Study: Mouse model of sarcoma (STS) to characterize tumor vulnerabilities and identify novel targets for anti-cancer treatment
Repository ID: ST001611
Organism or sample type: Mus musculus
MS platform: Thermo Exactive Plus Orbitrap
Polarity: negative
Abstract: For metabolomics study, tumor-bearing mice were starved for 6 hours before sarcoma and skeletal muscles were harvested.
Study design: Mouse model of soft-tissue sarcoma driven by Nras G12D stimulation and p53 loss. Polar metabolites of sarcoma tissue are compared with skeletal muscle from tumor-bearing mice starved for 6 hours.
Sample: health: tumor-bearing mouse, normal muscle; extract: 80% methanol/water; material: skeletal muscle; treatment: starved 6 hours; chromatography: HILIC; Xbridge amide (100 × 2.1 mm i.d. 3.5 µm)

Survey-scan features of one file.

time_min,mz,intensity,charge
7.96,487.178,6.1e4,-
7.96,329.078,5.1e4,-
7.96,114.936,4.9e4,-
7.96,106.017,4.3e4,-
7.96,172.061,4.3e4,-
7.97,109.041,3.1e5,-
7.97,115.004,2.9e5,-
7.97,248.056,2.8e5,-
7.97,318.096,2.7e5,-
7.97,318.130,2.0e5,-
7.97,256.096,1.4e5,-
7.97,216.928,1.4e5,-
7.97,329.087,1.1e5,-
7.97,521.983,1.1e5,-
7.97,287.074,1.0e5,-
7.97,130.053,1.0e5,-
7.97,280.995,1.0e5,-
7.97,152.083,9.5e4,-
7.97,482.961,7.8e4,-
7.97,232.082,7.2e4,-
7.97,389.099,6.9e4,-
7.97,411.078,6.6e4,-
7.97,475.147,6.3e4,-
7.97,411.091,5.5e4,-
7.97,271.105,5.4e4,-
7.97,142.039,5.0e4,-
7.97,495.091,5.0e4,-
7.97,381.111,4.9e4,-
7.97,112.042,4.5e4,-
7.97,256.902,4.0e4,-
7.97,450.140,3.8e4,-
7.97,103.040,3.7e4,-
7.97,135.018,3.7e4,-
7.97,226.048,3.6e4,-
7.99,397.115,3.3e5,1
7.99,195.051,2.1e5,-
7.99,400.042,1.6e5,-
7.99,308.063,1.4e5,-
7.99,388.149,1.3e5,-
7.99,188.104,1.2e5,-
